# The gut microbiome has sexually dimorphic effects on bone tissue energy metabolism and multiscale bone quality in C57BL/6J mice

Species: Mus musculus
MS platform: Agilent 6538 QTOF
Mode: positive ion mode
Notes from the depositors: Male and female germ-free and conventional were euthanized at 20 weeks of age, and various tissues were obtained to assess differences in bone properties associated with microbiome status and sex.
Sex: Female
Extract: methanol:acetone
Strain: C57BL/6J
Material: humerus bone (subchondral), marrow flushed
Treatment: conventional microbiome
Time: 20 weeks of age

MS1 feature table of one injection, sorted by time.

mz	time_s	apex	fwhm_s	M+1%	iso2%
262.918	686	1.5e3	127	-	-
245.133	686	1.1e3	12	-	-
121.086	687	1.7e3	41	-	-
175.118	687	1.1e3	7	-	-
149.914	688	8.7e2	18	-	-
108.957	690	3.6e3	15	-	-
111.940	690	2.7e3	16	-	-
115.956	690	2.6e3	10	-	-
158.959	690	1.8e3	143	-	-
166.133	690	1.8e3	31	-	-
133.072	690	1.4e3	10	-	-
141.933	690	1.1e3	20	-	-
193.928	691	2.2e3	14	-	-
144.990	691	1.1e3	18	-	-
126.961	692	3.6e3	18	-	-
282.897	692	8.5e2	11	-	-
193.972	694	1.3e3	11	-	-
213.886	695	1.7e3	26	-	-
240.839	695	9.9e2	12	-	-
158.946	695	8.8e2	11	-	-
134.891	698	2.9e3	69	-	-
139.104	698	2.1e3	18	-	-
114.918	698	2.0e3	10	-	-
226.158	699	9.4e2	7	-	-
110.067	702	1.7e3	31	-	-
220.927	702	9.3e2	14	-	-
305.154	703	1.8e3	41	-	-
114.914	705	2.2e3	41	-	-
200.852	705	1.5e3	30	-	-
139.100	705	1.4e3	10	-	-
140.919	705	1.2e3	19	-	-
112.109	705	1.1e3	10	-	-
267.113	705	9.2e2	18	-	-
124.210	705	6.9e2	8	-	-
158.976	706	1.2e3	11	-	-
193.904	707	1.2e3	23	-	-
272.873	707	1.1e3	10	-	-
237.869	709	1.3e3	10	-	-
221.874	709	1.3e3	12	-	-
319.219	709	1.0e3	8	-	-
123.962	710	3.7e3	67	-	-
245.133	710	1.1e3	14	-	-
161.977	712	1.8e3	46	-	-
120.964	713	3.1e3	34	-	-
297.164	713	1.3e3	16	-	-
111.940	714	2.2e3	14	-	-
130.998	714	1.8e3	162	-	-
102.053	714	1.8e3	94	-	-
128.948	714	1.4e3	16	-	-
240.839	714	9.4e2	8	-	-
184.883	716	4.0e3	211	-	-
108.957	716	3.5e3	27	-	-
213.881	716	1.5e3	15	-	-
126.089	716	1.4e3	12	-	-
158.972	716	1.2e3	20	-	-
204.884	717	1.9e3	67	-	-
256.902	717	1.8e3	26	-	-
105.940	717	1.4e3	14	-	-
243.888	718	1.7e3	20	-	-
102.940	718	1.5e3	30	-	-
102.123	718	1.5e3	19	-	-
123.054	718	1.4e3	63	-	-
136.057	720	2.5e3	49	-	-
110.974	720	1.5e3	15	-	-
116.928	720	1.3e3	15	-	-
285.271	721	2.4e3	12	-	-
193.923	721	2.3e3	44	-	-
201.883	721	1.0e3	10	-	-
115.956	722	2.8e3	23	-	-
111.943	724	2.0e3	15	-	-
140.919	724	1.2e3	16	-	-
221.874	724	1.1e3	14	-	-
141.933	727	1.4e3	14	-	-
175.118	727	1.3e3	10	-	-
198.125	727	9.7e2	8	-	-
215.119	728	2.1e3	86	-	-
197.915	728	1.0e3	14	-	-
111.940	729	2.0e3	25	-	-
245.133	729	1.8e3	11	-	-
301.134	731	1.5e3	48	-	-
140.915	731	1.2e3	12	-	-
1243.955	731	1.0e3	44	-	-
126.961	732	3.2e3	35	-	-
166.128	732	2.0e3	109	-	-
100.932	732	1.2e3	23	-	-
272.873	733	8.3e2	12	-	-
149.914	735	1.1e3	12	-	-
143.995	736	2.4e3	19	-	-
146.077	736	1.6e3	34	-	-
193.904	736	1.2e3	12	-	-
105.940	737	1.5e3	18	-	-
110.056	739	1.1e3	7	-	-
132.063	740	1.5e3	106	-	-
265.881	740	8.3e2	8	-	-
126.997	743	1.6e3	59	-	-
288.918	743	1.4e3	49	-	-
381.291	743	1.0e3	19	-	-
113.935	744	1.9e3	16	-	-
220.932	744	1.3e3	11	-	-
128.956	744	1.3e3	10	-	-
